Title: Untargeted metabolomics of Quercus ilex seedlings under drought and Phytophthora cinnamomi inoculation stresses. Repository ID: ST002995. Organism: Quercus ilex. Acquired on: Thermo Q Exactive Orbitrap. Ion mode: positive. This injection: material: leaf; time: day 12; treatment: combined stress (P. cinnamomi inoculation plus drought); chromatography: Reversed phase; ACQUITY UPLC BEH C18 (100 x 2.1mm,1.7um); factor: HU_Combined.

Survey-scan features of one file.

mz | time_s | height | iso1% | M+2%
331.153 | 365 | 1.4e7 | 21 | 2
579.203 | 365 | 3.3e6 | 26 | -
383.146 | 365 | 6.7e6 | 20 | -
419.096 | 365 | 2.0e6 | 20 | -
473.199 | 365 | 1.6e6 | 19 | -
417.282 | 366 | 1.9e6 | 23 | -
265.143 | 366 | 1.7e6 | - | -
579.220 | 366 | 1.8e6 | 34 | -
137.132 | 367 | 4.1e6 | 12 | -
249.112 | 367 | 3.4e6 | 16 | -
401.287 | 367 | 5.2e6 | 20 | -
581.235 | 367 | 4.1e6 | 33 | 7
595.235 | 367 | 3.4e6 | 32 | -
789.186 | 367 | 2.3e6 | 41 | 11
170.154 | 368 | 2.4e6 | 10 | -
188.164 | 368 | 1.5e6 | - | -
153.127 | 368 | 1.0e7 | 11 | -
393.186 | 368 | 2.5e6 | 20 | -
229.119 | 368 | 1.8e6 | - | -
575.266 | 368 | 1.4e6 | - | -
124.120 | 369 | 6.8e6 | - | -
265.104 | 369 | 3.0e6 | - | -
237.148 | 369 | 1.6e6 | - | -
169.122 | 369 | 3.9e6 | - | -
91.054 | 369 | 1.7e6 | - | -
83.085 | 369 | 1.6e6 | - | -
413.213 | 369 | 1.4e6 | - | -
202.143 | 369 | 8.3e6 | 10 | -
95.085 | 369 | 6.0e6 | 9 | -
230.175 | 369 | 3.5e6 | - | -
253.091 | 369 | 2.5e6 | 13 | 91
227.088 | 369 | 2.3e6 | - | -
229.081 | 370 | 1.1e7 | 10 | -
407.173 | 370 | 1.0e7 | 23 | -
422.138 | 370 | 6.3e6 | 24 | -
591.283 | 370 | 4.9e6 | 32 | -
109.065 | 370 | 4.7e6 | - | -
241.036 | 370 | 2.9e6 | - | -
413.190 | 370 | 2.3e6 | 23 | -
606.247 | 370 | 2.3e6 | 32 | -
208.054 | 370 | 2.2e6 | - | -
427.193 | 370 | 2.0e6 | 25 | -
453.179 | 370 | 2.0e6 | 25 | -
333.205 | 370 | 1.6e6 | - | -
351.216 | 370 | 1.5e6 | - | -
185.117 | 370 | 1.2e7 | 11 | -
81.070 | 370 | 7.1e6 | 7 | -
223.073 | 370 | 2.9e6 | - | -
199.132 | 370 | 2.6e6 | - | -
391.196 | 370 | 2.2e6 | 29 | -
425.146 | 370 | 2.1e6 | - | -
107.049 | 370 | 1.9e6 | - | -
302.081 | 370 | 1.9e6 | - | -
301.095 | 370 | 1.8e6 | - | -
79.054 | 370 | 1.7e6 | - | -
475.178 | 370 | 1.6e6 | - | -
95.085 | 370 | 6.6e6 | - | -
261.146 | 370 | 5.1e6 | 16 | -
119.085 | 370 | 4.0e6 | 14 | -
535.177 | 370 | 3.5e6 | 28 | -
93.070 | 370 | 3.3e6 | - | -
91.054 | 370 | 1.7e6 | - | -
221.153 | 370 | 5.9e6 | 18 | -
525.157 | 370 | 1.7e6 | - | -
483.243 | 371 | 6.4e6 | 26 | -
657.250 | 371 | 3.8e6 | 34 | -
334.185 | 371 | 2.3e6 | - | -
299.148 | 371 | 1.5e6 | - | -
191.104 | 371 | 4.9e6 | 10 | -
209.080 | 371 | 4.9e6 | 14 | -
219.101 | 371 | 2.9e6 | - | -
447.183 | 371 | 2.3e6 | 23 | -
545.256 | 371 | 1.7e6 | 29 | -
459.219 | 371 | 1.6e6 | - | -
560.269 | 372 | 2.5e6 | 25 | -
183.138 | 372 | 2.0e6 | - | -
253.179 | 372 | 1.7e6 | - | -
265.140 | 372 | 1.1e7 | 14 | -
561.251 | 372 | 5.0e6 | 25 | -
311.148 | 372 | 3.8e6 | 15 | -
260.185 | 372 | 2.8e6 | 13 | -
329.159 | 372 | 1.8e6 | 24 | -
579.202 | 372 | 1.5e6 | 32 | -
477.211 | 372 | 1.5e6 | 26 | -
539.269 | 372 | 1.4e6 | - | -
284.034 | 372 | 1.4e6 | - | -
181.085 | 372 | 1.1e7 | 10 | -
216.123 | 372 | 9.5e6 | 11 | -
225.148 | 372 | 8.9e6 | 14 | -
213.112 | 372 | 7.7e6 | 13 | -
195.101 | 372 | 7.0e6 | 12 | -
135.080 | 372 | 6.2e6 | 10 | -
283.048 | 372 | 3.0e6 | 13 | -
199.096 | 372 | 2.9e6 | 10 | -
129.054 | 372 | 2.7e6 | - | -
153.091 | 372 | 1.8e6 | - | -
125.096 | 372 | 1.5e6 | - | -
227.127 | 373 | 6.4e6 | - | -
473.199 | 373 | 1.8e6 | 37 | 48
209.114 | 373 | 2.1e6 | - | -
211.093 | 373 | 7.3e6 | 9 | -
503.209 | 373 | 6.3e6 | 25 | -
399.271 | 373 | 5.3e6 | 22 | -
187.132 | 373 | 1.6e6 | - | -
220.130 | 373 | 1.5e6 | - | -
325.128 | 373 | 1.5e6 | - | -
563.209 | 374 | 8.7e6 | 26 | -
463.325 | 374 | 6.1e6 | 26 | -
217.143 | 374 | 2.6e6 | 13 | -
165.091 | 374 | 6.9e6 | 10 | -
441.343 | 374 | 3.6e6 | 25 | -
131.049 | 374 | 2.3e6 | - | -
247.130 | 374 | 6.2e6 | 14 | -
241.143 | 374 | 6.0e6 | 13 | -
207.138 | 375 | 1.0e7 | 14 | -
263.125 | 375 | 2.3e6 | 14 | -
317.029 | 375 | 1.4e6 | - | -
462.348 | 375 | 1.1e7 | 56 | -
473.339 | 375 | 9.9e6 | 54 | -
249.146 | 375 | 4.0e6 | 15 | -
227.164 | 375 | 3.0e6 | 14 | -
155.106 | 375 | 1.7e6 | - | -
396.801 | 375 | 6.9e6 | 46 | -
165.127 | 375 | 4.3e6 | 13 | -
151.111 | 375 | 2.7e6 | - | -
407.792 | 375 | 2.3e6 | 55 | -
373.221 | 375 | 1.8e6 | 22 | -
404.227 | 375 | 1.7e6 | 21 | -
395.203 | 375 | 1.7e6 | 25 | -
267.098 | 375 | 1.6e6 | 26 | -
355.172 | 376 | 8.4e6 | 18 | -
495.243 | 376 | 6.2e6 | 24 | 6
378.236 | 376 | 6.0e6 | 18 | -
313.164 | 376 | 3.0e6 | 18 | -
223.133 | 376 | 2.2e6 | - | -
512.269 | 376 | 1.7e6 | 26 | -
325.162 | 376 | 4.1e6 | 17 | -
356.254 | 376 | 3.2e6 | 22 | -
333.190 | 376 | 1.6e6 | - | -
107.085 | 376 | 1.2e7 | - | -
216.195 | 376 | 1.9e6 | 21 | -
453.232 | 377 | 8.2e6 | 22 | 5
269.069 | 377 | 6.8e6 | 12 | -
470.259 | 377 | 1.6e6 | - | -
498.253 | 377 | 1.6e6 | 27 | -
149.096 | 377 | 1.4e7 | 13 | -
139.111 | 377 | 1.1e7 | 11 | -
125.059 | 377 | 4.4e6 | - | -
704.501 | 377 | 3.5e6 | - | -
75.610 | 377 | 2.3e6 | - | -
81.070 | 377 | 1.9e6 | - | -
435.222 | 377 | 1.7e6 | - | -
362.241 | 377 | 1.2e7 | 43 | -
75.499 | 377 | 5.9e6 | - | -
77.943 | 377 | 5.2e6 | - | -
109.065 | 377 | 3.8e6 | - | -
724.568 | 377 | 3.0e6 | 50 | 16
75.611 | 377 | 2.3e6 | - | -
331.253 | 377 | 2.1e6 | 43 | -
717.466 | 377 | 2.0e6 | 65 | -
458.769 | 377 | 2.0e6 | 78 | -
199.132 | 377 | 1.8e6 | - | -
78.054 | 377 | 1.8e6 | - | -
78.053 | 377 | 1.7e6 | - | -
696.537 | 378 | 6.8e6 | 39 | 12
93.070 | 378 | 6.1e6 | 8 | -
366.714 | 378 | 4.1e6 | 32 | -
698.484 | 378 | 3.3e6 | 82 | -
75.500 | 378 | 8.2e6 | - | -
75.499 | 378 | 7.0e6 | - | -
77.941 | 378 | 5.1e6 | - | -
367.217 | 378 | 3.7e6 | 34 | -
340.739 | 378 | 3.0e6 | - | -
382.728 | 378 | 3.0e6 | 54 | -
75.612 | 378 | 2.7e6 | - | -
85.064 | 378 | 2.7e6 | - | -
211.130 | 378 | 1.5e6 | - | -
194.123 | 378 | 1.0e7 | 4 | -
368.219 | 378 | 4.6e6 | 47 | -
91.054 | 378 | 3.4e6 | - | -
105.070 | 378 | 3.2e6 | - | -
170.154 | 378 | 3.0e6 | - | -
114.091 | 378 | 2.2e6 | - | -
419.169 | 379 | 9.6e6 | 25 | -
205.086 | 379 | 2.0e6 | - | -
369.216 | 379 | 1.9e6 | 46 | -
233.164 | 379 | 1.7e6 | - | -
95.085 | 379 | 2.2e6 | - | -
287.236 | 379 | 1.4e6 | - | -
253.143 | 379 | 1.0e7 | 16 | -
441.151 | 379 | 7.1e6 | 22 | -
255.090 | 379 | 6.8e6 | - | -
271.153 | 379 | 6.0e6 | 17 | -
265.107 | 379 | 4.9e6 | 16 | -
306.191 | 379 | 4.5e6 | 12 | -
167.143 | 379 | 4.4e6 | 13 | -
235.132 | 379 | 3.2e6 | 15 | -
217.122 | 379 | 1.9e6 | - | -
97.065 | 379 | 1.6e6 | - | -
239.164 | 379 | 1.5e6 | - | -
207.065 | 380 | 2.7e6 | - | -
491.117 | 381 | 3.0e6 | 30 | -
191.143 | 381 | 3.3e6 | 16 | -
133.101 | 381 | 2.4e6 | 13 | -
669.272 | 381 | 2.0e6 | 32 | -
521.198 | 381 | 1.4e6 | 29 | -
513.099 | 381 | 1.4e6 | 22 | -
371.148 | 381 | 3.2e6 | 22 | -
363.177 | 381 | 2.2e6 | 21 | -
447.183 | 381 | 2.1e6 | 23 | -
225.148 | 382 | 4.8e6 | 14 | -
241.143 | 382 | 7.6e6 | 13 | -
247.130 | 382 | 5.6e6 | 14 | -
269.069 | 382 | 4.8e6 | 13 | -
202.143 | 382 | 4.2e6 | 10 | -
389.159 | 382 | 3.2e6 | 19 | -
731.503 | 382 | 2.3e6 | 44 | -
431.167 | 382 | 2.1e6 | 21 | -
339.251 | 382 | 1.8e6 | 42 | -
409.185 | 382 | 1.5e6 | 25 | -
411.140 | 382 | 1.5e6 | 25 | -
339.141 | 382 | 1.5e6 | - | -
267.120 | 382 | 3.8e6 | 13 | -
595.235 | 382 | 2.8e6 | 27 | -
471.219 | 382 | 2.4e6 | 27 | -
263.125 | 382 | 1.6e6 | - | -
399.271 | 382 | 9.3e6 | 23 | -
323.257 | 382 | 3.8e6 | 20 | -
515.245 | 382 | 2.0e6 | 29 | -
429.151 | 382 | 1.9e6 | 24 | -
609.230 | 382 | 1.7e6 | 35 | -
211.169 | 383 | 7.4e6 | 13 | -
151.111 | 383 | 3.8e6 | 12 | -
467.248 | 383 | 3.4e6 | 22 | -
517.225 | 383 | 2.2e6 | 27 | -
385.183 | 383 | 1.6e6 | 20 | -
509.162 | 383 | 1.4e6 | 24 | -
489.230 | 383 | 1.3e7 | 26 | 4
169.122 | 383 | 1.1e7 | 10 | -
251.161 | 383 | 7.5e6 | 14 | -
209.114 | 383 | 7.4e6 | 10 | -
183.138 | 383 | 3.9e6 | 11 | -
271.085 | 383 | 1.7e6 | - | -
341.138 | 383 | 2.5e6 | 24 | -
267.156 | 383 | 2.4e6 | 12 | -
533.234 | 384 | 2.0e6 | 24 | -
639.240 | 384 | 3.8e6 | 35 | -
211.130 | 384 | 2.1e6 | - | -
531.240 | 385 | 1.2e7 | 27 | -
247.094 | 385 | 5.5e6 | 12 | -
229.086 | 385 | 5.1e6 | 16 | -
509.258 | 385 | 3.6e6 | 26 | -
415.172 | 385 | 3.0e6 | 24 | -
433.205 | 385 | 1.9e6 | 24 | -
503.245 | 385 | 1.7e6 | 27 | -
526.285 | 385 | 1.7e6 | 22 | -
351.225 | 385 | 3.4e6 | 17 | -
329.243 | 385 | 2.8e6 | 17 | -
134.996 | 386 | 5.3e6 | - | -
129.054 | 386 | 2.8e6 | - | -
529.881 | 386 | 7.3e6 | 59 | -
518.890 | 386 | 5.5e6 | 61 | -
519.240 | 386 | 2.2e6 | 24 | -
611.138 | 386 | 5.0e6 | 33 | 9
633.120 | 386 | 2.8e6 | 32 | -
427.193 | 386 | 2.7e6 | 22 | -
507.183 | 387 | 4.0e6 | 25 | -
173.132 | 387 | 1.5e6 | - | -
227.164 | 387 | 1.1e7 | 14 | -
453.343 | 387 | 4.7e6 | 57 | -
411.198 | 387 | 4.4e6 | 20 | -
149.096 | 387 | 4.0e6 | 11 | -
464.334 | 387 | 2.8e6 | 54 | -
133.101 | 387 | 2.2e6 | - | -
491.117 | 387 | 6.1e6 | 26 | -
609.229 | 387 | 4.7e6 | 35 | 8
172.133 | 387 | 3.8e6 | 9 | -
359.148 | 387 | 3.7e6 | 24 | -
272.221 | 387 | 3.1e6 | 17 | -
361.164 | 387 | 2.0e6 | 20 | -
491.188 | 387 | 1.9e6 | 26 | -
240.156 | 388 | 6.9e6 | 11 | -
513.099 | 388 | 4.6e6 | 26 | -
244.190 | 388 | 3.2e6 | 15 | -
521.162 | 388 | 1.7e6 | 26 | -
186.148 | 388 | 1.5e6 | - | -
377.159 | 388 | 2.4e6 | 23 | -
455.188 | 388 | 1.7e6 | 20 | -
399.141 | 388 | 3.6e6 | 21 | -
537.193 | 388 | 1.8e6 | 31 | -
131.049 | 388 | 1.6e6 | - | -
331.174 | 388 | 1.5e6 | - | -
98.984 | 389 | 1.2e7 | - | -
137.096 | 389 | 5.4e6 | 10 | -
197.117 | 389 | 3.1e6 | 13 | -
215.127 | 389 | 2.5e6 | 12 | -
529.203 | 389 | 2.1e6 | 30 | -
377.289 | 389 | 1.6e6 | - | -
109.101 | 389 | 1.1e7 | 9 | -
155.106 | 389 | 1.0e7 | 9 | -
183.101 | 389 | 9.1e6 | 10 | -
137.132 | 389 | 2.2e6 | - | -
271.085 | 389 | 1.6e6 | - | -
287.125 | 389 | 4.4e6 | 18 | -
218.138 | 389 | 2.9e6 | - | -
567.240 | 389 | 2.1e6 | 29 | -
399.271 | 389 | 8.2e6 | 22 | -
247.131 | 389 | 3.7e6 | 16 | -
385.182 | 389 | 1.5e6 | - | -
227.127 | 390 | 9.8e6 | 12 | -
245.138 | 390 | 1.9e6 | - | -
366.212 | 390 | 1.7e6 | 13 | -
163.111 | 390 | 1.6e6 | - | -
371.167 | 390 | 6.9e6 | - | -
191.143 | 390 | 6.9e6 | 14 | -
187.132 | 390 | 3.0e6 | 12 | -
129.054 | 390 | 2.5e6 | - | -
133.034 | 391 | 8.5e6 | - | -
195.135 | 391 | 4.3e6 | 11 | -
487.214 | 391 | 3.6e6 | 27 | -
423.234 | 391 | 1.6e6 | 21 | -
155.143 | 391 | 4.7e6 | 11 | -
125.986 | 391 | 3.7e6 | - | -
203.179 | 391 | 1.9e6 | 18 | -
519.219 | 392 | 4.5e6 | 28 | -
207.138 | 392 | 6.3e6 | 13 | -
401.287 | 393 | 5.2e6 | 22 | -
455.189 | 393 | 4.5e6 | 22 | -
459.219 | 393 | 4.0e6 | 22 | -
256.077 | 393 | 1.6e6 | - | -
609.229 | 393 | 2.6e6 | 37 | -
253.101 | 393 | 1.8e6 | 21 | -
229.119 | 393 | 1.8e6 | 16 | -
171.138 | 393 | 1.6e6 | - | -
559.235 | 393 | 1.4e6 | 37 | -
249.109 | 393 | 2.7e6 | - | -
145.086 | 393 | 2.1e6 | - | -
335.133 | 393 | 2.1e6 | 17 | -
223.094 | 394 | 9.4e6 | 11 | -
467.248 | 394 | 5.0e6 | - | -
576.408 | 394 | 3.5e6 | 29 | -
355.172 | 394 | 2.9e6 | 18 | -
241.143 | 394 | 1.8e6 | - | -
349.149 | 394 | 1.7e6 | - | -
667.234 | 394 | 1.4e6 | 49 | -
271.085 | 394 | 4.8e6 | 12 | -
183.138 | 394 | 2.8e6 | - | -
133.101 | 394 | 2.7e6 | 12 | -
254.211 | 394 | 1.5e6 | - | -
349.185 | 394 | 1.4e6 | - | -
201.148 | 394 | 1.2e7 | - | -
151.111 | 394 | 8.5e6 | 12 | -
125.096 | 394 | 2.9e6 | - | -
361.294 | 395 | 1.6e6 | - | -
165.127 | 395 | 5.1e6 | 15 | -
401.158 | 395 | 2.0e6 | 25 | -
430.321 | 395 | 1.8e6 | 42 | -
419.170 | 395 | 1.5e6 | - | -
437.238 | 395 | 1.4e6 | - | -
424.761 | 395 | 5.4e6 | 53 | -
90.506 | 395 | 4.2e6 | - | -
88.063 | 395 | 4.0e6 | - | -
90.508 | 395 | 3.7e6 | - | -
88.065 | 395 | 3.7e6 | - | -
99.199 | 395 | 3.3e6 | - | -
811.568 | 395 | 3.2e6 | 84 | -
419.329 | 395 | 2.9e6 | 47 | -
425.759 | 395 | 2.7e6 | 48 | -
90.619 | 395 | 1.7e6 | - | -
88.177 | 395 | 1.6e6 | - | -
88.175 | 395 | 1.5e6 | - | -
90.617 | 395 | 1.5e6 | - | -
202.151 | 395 | 1.5e6 | - | -
153.127 | 396 | 7.6e6 | 12 | -
439.269 | 396 | 3.9e6 | 48 | -
809.621 | 396 | 3.7e6 | 61 | 21
575.431 | 396 | 1.7e6 | 90 | -
427.757 | 396 | 1.7e6 | 58 | -
830.550 | 396 | 1.4e6 | 59 | -
423.256 | 396 | 5.4e6 | 74 | -
193.120 | 396 | 1.2e7 | 11 | -
523.274 | 397 | 4.6e6 | 27 | -
509.885 | 397 | 2.3e6 | 30 | -
837.652 | 397 | 2.0e6 | 46 | -
545.256 | 397 | 4.8e6 | 28 | -
241.104 | 397 | 1.6e6 | - | -
242.175 | 398 | 1.6e6 | - | -
510.386 | 398 | 1.5e6 | - | -
225.148 | 398 | 3.4e6 | 15 | -
452.191 | 398 | 1.7e6 | 29 | -
417.153 | 398 | 1.6e6 | 25 | -
491.319 | 398 | 1.9e6 | 23 | -
395.793 | 399 | 2.5e6 | 48 | -
637.224 | 399 | 1.8e6 | 34 | -
153.091 | 399 | 1.8e6 | - | -
844.587 | 399 | 1.5e6 | 50 | -
179.143 | 399 | 6.2e6 | 13 | -
162.991 | 399 | 1.8e6 | - | -
249.146 | 399 | 1.2e7 | 14 | -
137.132 | 399 | 3.2e6 | 12 | -
